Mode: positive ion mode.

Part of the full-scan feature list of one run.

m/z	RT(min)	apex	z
272.946	0.74	3.1e1	-
132.999	0.74	2.8e1	-
222.912	0.74	2.2e1	-
1226.389	0.80	4.3e1	-
120.065	0.85	4.7e1	-
127.040	0.86	2.8e1	-
513.123	0.89	2.7e1	-
159.052	0.90	3.4e1	-
264.022	0.92	4.9e1	-
134.044	0.93	4.0e1	-
109.031	0.93	3.7e1	-
631.138	0.94	3.9e1	-
740.160	0.94	3.6e1	-
305.138	0.94	2.2e1	-
143.032	0.94	1.6e1	-
322.088	0.95	5.0e1	-
133.060	0.95	4.8e1	-
367.105	0.95	4.7e1	-
219.096	0.95	4.7e1	-
146.092	0.95	4.5e1	-
120.065	0.95	1.6e1	-
354.105	0.96	4.4e1	-
797.130	0.96	5.4e1	-
265.015	0.96	5.3e1	-
777.113	0.96	1.9e1	-
157.013	0.97	2.7e1	-
495.025	0.97	2.6e1	-
332.129	0.97	2.5e1	-
185.011	0.97	2.3e1	-
229.156	1.00	2.6e1	-
314.974	1.00	1.8e1	-
248.048	1.00	8.1e0	-
565.050	1.01	1.5e1	-
212.845	1.01	1.4e1	-
264.022	1.01	2.9e1	-
322.964	1.01	1.5e1	-
116.068	1.04	1.4e1	-
285.921	1.05	1.1e1	-
396.038	1.06	4.3e1	-
324.011	1.06	1.7e1	-
334.985	1.06	1.3e1	-
440.020	1.06	8.6e0	-
119.089	1.06	8.1e0	-
348.067	1.07	2.1e1	-
230.991	1.07	1.9e1	-
219.025	1.07	2.1e1	-
113.964	1.07	1.8e1	-
141.957	1.10	2.0e1	-
280.950	1.11	2.1e1	-
159.947	1.12	1.2e1	-
365.107	1.12	3.9e1	-
205.951	1.12	3.0e1	-
143.035	1.13	1.9e1	-
277.031	1.14	4.5e1	-
169.014	1.14	4.5e1	-
125.023	1.14	1.5e1	-
143.955	1.14	9.8e0	-
141.010	1.14	9.1e0	-
101.020	1.15	9.1e0	-
174.885	1.15	8.1e0	-
123.008	1.15	8.1e0	-
113.023	1.16	1.3e1	-
184.074	1.17	9.1e0	-
147.075	1.18	2.3e1	-
393.983	1.18	1.6e1	-
325.039	1.20	2.8e1	-
382.073	1.20	2.8e1	-
148.062	1.23	3.5e1	-
405.991	1.23	9.4e0	-
247.042	1.23	3.2e1	-
128.953	1.23	2.6e1	-
193.935	1.23	9.1e0	-
113.963	1.25	2.6e1	-
277.104	1.27	4.9e1	-
128.950	1.27	2.6e1	-
110.006	1.27	1.0e1	-
130.046	1.28	2.7e1	-
152.058	1.29	5.2e1	-
101.023	1.30	1.8e1	-
273.970	1.30	1.6e1	-
136.060	1.32	4.6e1	-
242.562	1.32	2.4e1	-
130.086	1.32	2.4e1	-
133.056	1.32	1.8e1	-
364.061	1.33	4.7e1	-
161.094	1.33	4.1e1	-
124.040	1.34	3.0e1	-
168.062	1.34	1.2e1	-
130.051	1.34	2.9e1	-
141.960	1.36	4.1e1	-
158.963	1.36	2.9e1	-
358.948	1.36	7.1e0	-
277.031	1.37	4.7e1	-
130.970	1.37	2.2e1	-
116.066	1.37	8.7e0	-
348.075	1.38	4.2e1	-
148.062	1.38	2.3e1	-
101.020	1.39	8.1e0	-
381.081	1.40	5.0e1	-
128.955	1.40	2.7e1	-
117.936	1.40	9.1e0	-
113.966	1.40	2.7e1	-
104.057	1.41	3.4e1	-
453.966	1.41	1.8e1	-
102.057	1.41	1.1e1	-
451.988	1.43	1.4e1	-
465.978	1.43	1.1e1	-
104.051	1.45	3.3e1	-
405.976	1.45	1.8e1	-
431.941	1.45	1.7e1	-
151.060	1.45	1.0e1	-
283.944	1.47	8.1e0	-
141.961	1.48	3.0e1	-
147.071	1.48	7.8e0	-
141.017	1.49	4.4e1	-
436.993	1.49	1.2e1	-
134.043	1.49	1.1e1	-
186.966	1.49	8.6e0	-
125.023	1.50	4.0e1	-
485.020	1.50	1.0e1	-
452.987	1.51	2.7e1	-
461.974	1.51	2.6e1	-
130.049	1.51	2.1e1	-
431.950	1.51	1.4e1	-
113.021	1.51	4.5e1	-
175.025	1.51	2.6e1	-
378.987	1.51	8.1e0	-
113.025	1.52	4.4e1	-
247.128	1.52	1.9e1	-
419.973	1.52	1.5e1	-
589.066	1.52	1.4e1	-
123.007	1.52	1.3e1	-
321.987	1.52	9.1e0	-
143.032	1.53	3.8e1	-
462.973	1.53	3.8e1	-
148.061	1.53	2.2e1	-
115.037	1.53	1.0e1	-
212.950	1.53	9.0e0	-
245.942	1.54	1.0e1	-
410.019	1.54	8.7e0	-
112.011	1.54	7.8e0	-
222.059	1.55	3.8e1	-
588.068	1.55	1.5e1	-
215.017	1.56	4.8e1	-
230.989	1.56	5.1e1	-
175.021	1.56	2.7e1	-
683.905	1.56	1.7e1	-
446.888	1.56	1.1e1	-
173.967	1.56	8.1e0	-
439.988	1.57	3.9e1	-
147.029	1.57	3.3e1	-
433.972	1.57	1.4e1	-
291.956	1.58	3.0e1	-
682.915	1.58	1.6e1	-
452.991	1.58	1.6e1	-
188.089	1.59	1.2e1	-
127.037	1.59	8.1e0	-
201.955	1.60	3.9e1	-
130.052	1.60	3.6e1	-
289.975	1.60	1.9e1	-
175.110	1.60	1.2e1	-
189.037	1.61	1.1e1	-
381.079	1.62	1.8e1	-
147.076	1.64	7.5e0	-
128.950	1.66	2.9e1	-
118.941	1.66	8.1e0	-
158.962	1.67	4.1e1	-
143.959	1.67	1.8e1	-
114.971	1.67	1.6e1	-
186.962	1.67	1.1e1	-
189.041	1.68	9.4e0	-
228.969	1.69	5.3e1	-
211.964	1.70	1.8e1	-
544.132	1.70	1.3e1	-
153.044	1.70	1.1e1	-
169.008	1.72	1.1e1	-
337.593	1.73	2.8e1	-
143.031	1.74	1.3e1	-
128.953	1.76	3.1e1	-
360.133	1.76	1.1e1	-
170.082	1.77	3.5e1	-
116.066	1.77	8.1e0	-
186.956	1.78	1.9e1	-
259.953	1.78	1.1e1	-
115.042	1.78	1.0e1	-
172.058	1.78	9.2e0	-
117.937	1.78	9.1e0	-
121.067	1.78	3.2e1	-
292.127	1.79	2.2e1	-
114.971	1.79	1.2e1	-
124.049	1.80	4.8e1	-
698.075	1.80	8.1e0	-
313.567	1.81	1.6e1	-
106.048	1.81	9.1e0	-
139.001	1.82	1.9e1	-
697.092	1.82	1.8e1	-
257.561	1.82	1.1e1	-
130.967	1.84	3.7e1	-
387.985	1.84	1.5e1	-
229.155	1.84	4.1e1	-
